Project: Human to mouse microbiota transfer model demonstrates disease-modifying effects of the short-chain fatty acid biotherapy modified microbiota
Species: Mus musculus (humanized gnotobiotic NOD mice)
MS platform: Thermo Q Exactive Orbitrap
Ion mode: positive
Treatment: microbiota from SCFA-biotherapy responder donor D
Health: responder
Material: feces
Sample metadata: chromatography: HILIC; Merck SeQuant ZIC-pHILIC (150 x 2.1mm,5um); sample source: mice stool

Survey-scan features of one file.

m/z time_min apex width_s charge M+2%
316.1255 15.55 1.2e6 19 - -
254.0694 15.55 1.1e6 24 - -
110.0602 15.55 1.1e6 18 - -
406.2191 15.57 1.4e6 14 - -
346.0097 15.57 1.1e6 40 - -
343.1127 15.57 1.1e6 15 - -
318.1666 15.58 1.7e6 15 - -
283.1409 15.58 1.6e6 13 - -
257.1249 15.58 1.3e6 16 - -
168.0788 15.60 3.5e6 58 - -
184.0280 15.60 2.1e6 14 - -
276.1649 15.60 1.8e6 17 - -
400.2085 15.60 1.3e6 8 - -
386.6593 15.60 1.3e6 26 - -
299.1602 15.61 1.4e6 14 - -
288.1192 15.63 3.1e6 16 - -
452.2155 15.63 1.4e6 16 - -
333.1782 15.63 1.3e6 19 - -
274.1047 15.63 1.1e6 20 - -
272.1605 15.64 1.2e6 18 - -
330.2027 15.66 4.1e6 15 - -
187.0719 15.66 1.4e6 16 - -
316.1872 15.68 1.4e6 17 - -
195.0295 15.69 2.0e6 14 - -
241.1189 15.69 1.8e6 20 - -
348.0708 15.71 3.2e6 16 1 -
296.0983 15.71 3.1e6 21 1 -
231.0980 15.71 2.8e6 16 - -
264.6191 15.71 2.4e6 14 2 -
206.1029 15.71 1.7e6 20 - -
343.1870 15.71 1.1e6 14 - -
445.1934 15.72 3.3e6 34 1 -
262.1405 15.72 3.0e6 14 - -
246.1089 15.74 2.7e6 16 - -
360.1765 15.75 2.6e6 18 1 -
342.1664 15.75 2.6e6 19 - -
290.0878 15.75 1.3e6 40 - -
324.1294 15.77 2.8e6 17 - -
398.1330 15.77 2.1e6 17 - -
117.0549 15.77 1.9e6 14 - -
389.1184 15.78 1.9e6 16 - -
269.1864 15.81 3.4e6 32 1 -
400.1488 15.81 1.9e6 20 - -
458.2262 15.81 1.2e6 15 - -
303.1183 15.84 1.1e6 29 - -
311.1607 15.86 5.3e6 17 1 -
367.1141 15.86 3.1e6 17 - -
246.1273 15.86 2.4e6 110 - -
321.0660 15.86 2.3e6 15 - -
305.1473 15.86 2.0e6 15 - -
317.1458 15.86 1.7e6 16 - -
113.0711 15.86 1.6e6 14 - -
264.1710 15.86 1.1e6 23 - -
641.1250 15.87 1.6e6 18 - -
242.1252 15.87 1.5e6 14 - -
344.1575 15.87 1.3e6 15 - -
323.1454 15.89 5.5e6 36 - -
198.0855 15.89 3.3e6 13 - -
392.1305 15.89 1.6e6 18 1 -
462.2204 15.89 1.1e6 14 - -
246.1566 15.90 3.8e6 27 1 -
298.1040 15.90 3.1e6 25 1 -
324.1921 15.90 2.5e6 15 - -
296.1610 15.90 2.4e6 16 - -
233.1248 15.90 2.1e6 14 - -
330.1186 15.90 1.8e6 18 - -
225.1240 15.90 1.4e6 14 - -
348.1423 15.90 1.3e6 24 - -
127.0687 15.92 4.5e6 15 - -
209.1402 15.92 2.1e6 15 - -
339.1548 15.92 1.3e6 15 - -
359.1211 15.92 1.2e6 18 - -
370.1733 15.94 2.6e6 17 - -
434.2132 15.94 1.3e6 12 - -
114.1027 15.95 1.2e6 14 - -
278.1868 15.97 1.6e6 22 - -
429.2465 15.97 1.2e6 22 - -
110.0572 15.97 1.1e6 12 - -
332.1569 16.00 3.0e6 15 - -
244.1660 16.00 1.5e6 46 - -
260.1360 16.01 2.5e6 16 - -
261.1563 16.01 2.5e6 15 - -
358.2094 16.01 1.5e6 30 - -
289.1515 16.03 1.8e6 18 - -
472.2083 16.03 1.7e6 38 - -
267.1347 16.03 1.4e6 17 - -
218.1505 16.04 4.6e6 18 1 -
284.0802 16.04 1.1e6 17 - -
233.1502 16.08 4.2e6 15 1 -
230.1869 16.08 3.5e6 23 - -
343.1734 16.08 1.7e6 14 - -
307.0964 16.08 1.6e6 16 - -
266.1868 16.08 1.5e6 28 - -
260.0770 16.08 1.2e6 23 - -
253.1188 16.08 1.2e6 13 - -
425.2139 16.08 1.2e6 21 - -
375.1763 16.09 4.5e6 15 - -
319.1621 16.09 3.8e6 19 - -
310.1768 16.09 3.1e6 18 1 -
271.1287 16.09 1.8e6 13 - -
